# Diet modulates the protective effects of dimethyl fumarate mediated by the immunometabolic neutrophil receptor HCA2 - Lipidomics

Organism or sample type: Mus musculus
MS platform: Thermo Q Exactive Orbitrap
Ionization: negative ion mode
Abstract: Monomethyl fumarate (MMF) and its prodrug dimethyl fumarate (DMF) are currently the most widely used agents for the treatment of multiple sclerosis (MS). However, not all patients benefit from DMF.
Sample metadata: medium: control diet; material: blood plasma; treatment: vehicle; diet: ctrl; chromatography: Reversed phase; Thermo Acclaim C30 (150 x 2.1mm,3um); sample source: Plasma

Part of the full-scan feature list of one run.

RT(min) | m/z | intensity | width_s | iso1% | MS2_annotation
3.71 | 492.345 | 9.1e5 | 13 | 27 |
3.75 | 599.319 | 2.4e6 | 10 | 25 | LPI 18:0, C27H53O12P [M-H]-
3.87 | 704.337 | 1.2e6 | 12 | - |
3.99 | 568.361 | 2.0e8 | 13 | 30 |
3.99 | 508.340 | 1.4e8 | 10 | 27 | C25H51NO7P-
3.99 | 1091.724 | 3.5e7 | 10 | 64 |
3.99 | 283.264 | 1.1e7 | 13 | 16 |
3.99 | 1615.085 | 9.1e6 | 10 | 85 |
3.99 | 1159.712 | 6.2e6 | 13 | 51 |
3.99 | 1683.073 | 3.6e6 | 10 | 97 |
3.99 | 2138.444 | 3.3e6 | 6 | 99 |
3.99 | 612.388 | 2.8e6 | 10 | 23 |
3.99 | 582.377 | 1.8e6 | 13 | - |
3.99 | 2275.417 | 1.3e6 | 13 | - |
4.03 | 2206.427 | 1.6e6 | 8 | - |
4.03 | 568.407 | 1.1e6 | 13 | - |
4.06 | 480.309 | 1.8e7 | 11 | 23 |
4.06 | 538.314 | 8.3e6 | 11 | 31 |
4.06 | 636.349 | 4.0e6 | 24 | 26 |
4.06 | 1003.672 | 3.3e6 | 11 | 70 |
4.06 | 594.376 | 3.1e6 | 15 | 33 | LPC 20:1, C28H56NO7P [M+HCOO]-
4.06 | 534.355 | 1.8e6 | 11 | 45 |
4.06 | 1751.060 | 1.4e6 | 13 | 106 |
4.06 | 1061.677 | 9.2e5 | 13 | - |
4.06 | 1117.739 | 8.1e5 | 13 | - |
4.09 | 1227.698 | 2.5e6 | 18 | 47 |
4.09 | 1295.686 | 7.9e5 | 22 | - |
4.30 | 583.256 | 1.2e6 | 8 | 38 |
4.38 | 582.378 | 1.8e6 | 11 | 31 |
4.38 | 522.356 | 1.2e6 | 11 | 30 | C26H53NO7P-
4.57 | 501.314 | 2.8e6 | 14 | 34 |
4.69 | 655.422 | 4.3e6 | 8 | 40 | C39H59O8-
4.69 | 967.572 | 9.6e5 | 8 | 67 |
4.83 | 596.394 | 9.7e5 | 13 | 29 | LPC 20:0, C28H58NO7P [M+HCOO]-
4.83 | 536.373 | 8.1e5 | 13 | 29 | C27H55NO7P-
5.00 | 669.267 | 9.8e5 | 10 | 34 |
5.02 | 465.304 | 4.8e7 | 9 | 30 |
5.02 | 533.292 | 3.5e6 | 9 | 33 |
5.02 | 601.280 | 1.4e6 | 9 | 27 |
5.02 | 953.598 | 1.3e6 | 7 | 52 |
5.02 | 550.282 | 1.0e6 | 10 | 33 |
5.02 | 577.318 | 9.8e5 | 10 | 40 |
5.05 | 737.255 | 7.8e5 | 10 | 41 |
5.21 | 915.600 | 8.3e6 | 10 | 55 |
5.21 | 913.585 | 2.4e6 | 10 | 62 |
5.21 | 961.606 | 2.1e6 | 10 | 58 |
5.21 | 951.577 | 1.5e6 | 10 | 54 |
5.33 | 479.320 | 3.2e6 | 10 | 29 |
5.72 | 493.336 | 2.1e6 | 11 | 32 |
5.77 | 804.507 | 1.1e6 | 11 | 54 |
5.77 | 762.536 | 1.0e6 | 18 | 61 |
5.81 | 736.520 | 1.5e7 | 15 | 48 |
5.81 | 343.995 | 3.1e6 | 12 | 7 |
5.81 | 383.190 | 2.1e6 | 18 | - |
5.81 | 283.264 | 9.9e5 | 9 | - |
5.86 | 590.446 | 2.2e6 | 12 | 39 |
6.06 | 602.447 | 9.8e5 | 16 | 38 |
6.11 | 560.436 | 1.0e6 | 13 | 30 |
6.29 | 604.463 | 2.4e6 | 11 | 35 |
6.42 | 1119.715 | 1.7e6 | 11 | 75 |
6.52 | 574.452 | 4.5e6 | 11 | 36 |
6.70 | 618.478 | 1.7e6 | 11 | 38 |
6.92 | 719.535 | 1.1e6 | 14 | 42 | SM 32:1;O2, C37H75N2O6P [M+HCOO]-
6.97 | 822.530 | 1.0e6 | 16 | 46 | C44H76NO8P [M+HCOO]-
7.02 | 824.545 | 6.4e6 | 15 | 46 | PC 36:5, C44H78NO8P [M+HCOO]-
7.02 | 764.552 | 1.8e6 | 11 | 46 |
7.07 | 1370.779 | 9.5e6 | 12 | 72 |
7.07 | 898.561 | 4.3e6 | 15 | 55 | C50H80NO8P [M+HCOO]-
7.07 | 915.600 | 2.5e6 | 12 | 59 |
7.07 | 1189.756 | 1.6e6 | 12 | 83 |
7.07 | 1438.766 | 1.5e6 | 12 | 69 |
7.07 | 857.519 | 1.2e6 | 15 | 53 |
7.07 | 969.610 | 1.1e6 | 12 | 74 |
7.07 | 788.524 | 8.9e5 | 20 | 39 |
7.11 | 848.545 | 7.2e6 | 17 | 49 | C46H78NO8P [M+HCOO]-
7.11 | 618.477 | 1.6e6 | 12 | 32 |
7.11 | 916.533 | 8.8e5 | 20 | 58 | C48H80NNaO12P-
7.17 | 745.550 | 1.2e7 | 12 | 43 | C40H78N2O8P-
7.17 | 685.529 | 4.6e6 | 12 | 36 | C38H74N2O6P-
7.17 | 813.538 | 1.6e6 | 12 | - |
7.17 | 881.523 | 1.4e6 | 18 | 46 |
7.22 | 1474.828 | 8.4e5 | 11 | 60 |
7.26 | 798.529 | 1.4e6 | 14 | 49 | PC 34:4, C42H76NO8P [M+HCOO]-
7.35 | 760.492 | 8.0e5 | 15 | 48 |
7.40 | 874.561 | 1.3e7 | 17 | 55 |
7.40 | 588.466 | 3.6e6 | 12 | 39 |
7.40 | 942.548 | 1.6e6 | 17 | 53 |
7.40 | 1010.536 | 9.6e5 | 17 | 52 |
7.40 | 814.541 | 9.2e5 | 29 | 47 |
7.40 | 652.456 | 8.6e5 | 14 | 46 | LPC 24:0, C32H66NO7P [M+HCOO]-
7.40 | 1078.523 | 8.6e5 | 15 | 45 |
7.44 | 892.532 | 1.2e6 | 17 | 48 |
7.44 | 960.519 | 8.3e5 | 17 | 51 |
7.51 | 881.519 | 4.5e6 | 14 | 48 |
7.51 | 774.529 | 4.3e6 | 14 | 46 | PC 32:2, C40H76NO8P [M+HCOO]-
7.64 | 733.549 | 4.7e6 | 15 | 42 |
7.64 | 673.528 | 2.2e6 | 15 | 38 |
7.64 | 836.544 | 2.0e6 | 15 | 60 |
7.64 | 1004.506 | 9.1e5 | 18 | 70 |
7.64 | 765.576 | 8.2e5 | 11 | 48 |
7.69 | 800.544 | 3.5e7 | 18 | 47 | PC 34:3, C42H78NO8P [M+HCOO]-
7.69 | 740.523 | 4.8e6 | 18 | 43 | C41H76NO8P [M-H]-
7.69 | 868.531 | 2.6e6 | 18 | 62 | C44H80NNaO12P-
7.69 | 936.519 | 1.5e6 | 18 | 56 |
7.69 | 736.492 | 1.1e6 | 15 | 48 |
7.69 | 786.507 | 9.1e5 | 12 | 35 | C45H74NO8P [M-H]-
7.74 | 850.560 | 4.6e7 | 13 | 53 | PC 38:6, C46H80NO8P [M+HCOO]-
7.74 | 790.539 | 4.0e6 | 13 | 49 |
7.74 | 918.547 | 3.8e6 | 15 | 61 |
7.74 | 986.534 | 1.9e6 | 15 | 61 |
7.74 | 1606.102 | 1.4e6 | 15 | 97 |
7.74 | 1054.521 | 1.1e6 | 15 | 47 |
7.74 | 1674.092 | 9.5e5 | 15 | 103 |
7.74 | 1656.121 | 8.4e5 | 13 | 103 |
7.80 | 732.562 | 2.6e6 | 14 | - |
7.80 | 778.568 | 1.1e6 | 14 | 62 |
7.80 | 862.560 | 1.1e6 | 14 | 37 | C47H80NO8P [M+HCOO]-
7.85 | 857.518 | 1.0e8 | 16 | 51 |
7.85 | 824.544 | 2.1e7 | 13 | 47 | PC 36:5, C44H78NO8P [M+HCOO]-
7.85 | 925.506 | 6.9e6 | 12 | 51 |
7.85 | 993.493 | 2.6e6 | 9 | 44 |
7.85 | 764.523 | 2.2e6 | 13 | 51 | C43H76NO8P [M-H]-
7.85 | 763.560 | 1.8e6 | 13 | 40 |
7.85 | 1716.042 | 1.8e6 | 16 | 116 |
7.85 | 1061.480 | 1.2e6 | 9 | 55 |
7.85 | 892.531 | 1.2e6 | 13 | 75 | C46H80NNaO12P-
7.85 | 1638.063 | 1.1e6 | 19 | - |
7.85 | 1613.062 | 1.1e6 | 9 | 86 |
7.85 | 1663.080 | 8.8e5 | 22 | 92 |
7.91 | 1639.077 | 2.8e6 | 15 | 80 |
7.91 | 1707.063 | 1.3e6 | 12 | 80 |
7.91 | 1775.050 | 9.1e5 | 15 | 67 |
7.96 | 826.560 | 7.5e7 | 15 | 49 |
7.96 | 766.538 | 7.6e6 | 15 | 46 |
7.96 | 894.547 | 4.7e6 | 18 | 55 |
7.96 | 1608.117 | 2.1e6 | 15 | 94 |
7.96 | 1676.106 | 1.2e6 | 18 | 104 |
7.96 | 1744.090 | 9.4e5 | 15 | 92 |
7.96 | 1030.522 | 8.3e5 | 27 | 65 |
8.00 | 883.534 | 3.2e7 | 11 | 52 |
8.00 | 951.521 | 2.1e6 | 15 | 53 | C48H81NaO15P-
8.00 | 962.534 | 2.0e6 | 21 | 55 |
8.00 | 1665.091 | 1.4e6 | 15 | 107 |
8.00 | 1733.077 | 8.0e5 | 15 | 94 |
8.06 | 833.518 | 2.7e7 | 15 | 48 | PI 34:2, C43H79O13P [M-H]-
8.06 | 812.544 | 2.8e6 | 15 | 48 |
8.06 | 762.507 | 1.2e6 | 15 | 49 | C43H74NO8P [M-H]-
8.06 | 1615.075 | 9.4e5 | 12 | 75 |
8.10 | 901.505 | 2.3e6 | 12 | 45 |
8.10 | 969.493 | 9.4e5 | 12 | 52 |
8.21 | 820.513 | 1.0e7 | 13 | 49 | C45H75NO10P-
8.21 | 859.534 | 9.6e6 | 13 | 53 |
8.21 | 838.560 | 1.7e6 | 16 | 50 |
8.21 | 1474.840 | 1.6e6 | 11 | 82 |
8.21 | 888.501 | 1.2e6 | 13 | 59 |
8.21 | 927.522 | 9.6e5 | 13 | 55 |
8.25 | 936.519 | 9.2e5 | 13 | 56 |
8.28 | 1175.774 | 2.0e7 | 13 | 73 | C73H107O12-
8.28 | 1173.760 | 9.4e6 | 14 | 77 |
8.28 | 788.544 | 8.7e6 | 14 | 46 |
8.28 | 1221.780 | 1.8e6 | 10 | 80 |
8.28 | 738.508 | 1.6e6 | 10 | 45 |
8.28 | 728.523 | 1.3e6 | 16 | 39 | C40H76NO8P [M-H]-
8.28 | 856.532 | 7.8e5 | 10 | - |
8.33 | 846.529 | 2.5e6 | 13 | 48 |
8.33 | 986.535 | 2.2e6 | 26 | 56 |
8.38 | 1606.101 | 8.3e5 | 11 | 98 |
8.38 | 770.511 | 7.9e5 | 13 | 29 |
8.43 | 850.560 | 4.1e8 | 14 | 52 | PC 38:6, C46H80NO8P [M+HCOO]-
8.43 | 790.539 | 3.7e7 | 14 | 49 |
8.43 | 1656.120 | 2.7e7 | 14 | 111 |
8.43 | 1553.124 | 1.3e7 | 14 | 86 |
8.43 | 918.547 | 7.8e6 | 23 | 55 | C48H82NNaO12P-
8.43 | 828.563 | 4.5e6 | 14 | 46 |
8.43 | 2461.668 | 4.3e6 | 14 | 161 |
8.43 | 1724.105 | 4.1e6 | 17 | 106 |
8.43 | 864.575 | 3.8e6 | 14 | 63 | PC 38:6, C46H80NO8P [M+CH3COO]-
8.43 | 814.560 | 2.8e6 | 20 | - | PC 35:3, C43H80NO8P [M+HCOO]-
8.43 | 894.586 | 2.6e6 | 14 | 51 |
8.43 | 2358.677 | 2.5e6 | 11 | 171 |
8.43 | 1450.130 | 1.5e6 | 11 | 108 |
8.43 | 2529.651 | 1.3e6 | 14 | 164 |
8.43 | 840.532 | 1.2e6 | 17 | 71 |
8.43 | 2426.663 | 9.3e5 | 14 | 126 |
8.46 | 747.566 | 7.9e7 | 14 | 43 |
8.46 | 687.544 | 2.8e7 | 17 | 42 |
8.46 | 815.558 | 2.4e6 | 20 | - |
8.46 | 1621.113 | 2.1e6 | 17 | 89 |
8.46 | 2255.681 | 8.2e5 | 11 | 135 |
8.50 | 1682.133 | 4.3e6 | 14 | 107 |
8.50 | 1579.141 | 9.1e5 | 14 | 139 |
8.50 | 2487.685 | 8.6e5 | 11 | 130 |
8.56 | 876.576 | 5.6e7 | 15 | 55 | PC 40:7, C48H82NO8P [M+HCOO]-
8.56 | 816.555 | 4.3e6 | 17 | 47 |
8.56 | 1750.121 | 1.5e6 | 12 | 99 |
8.56 | 884.537 | 1.5e6 | 14 | - |
8.56 | 750.529 | 1.5e6 | 17 | 47 | C38H76NO8P [M+HCOO]-
8.56 | 1708.153 | 8.9e5 | 12 | 102 |
8.61 | 796.513 | 7.0e6 | 12 | 50 |
8.61 | 944.563 | 2.3e6 | 15 | 57 | C50H84NNaO12P-
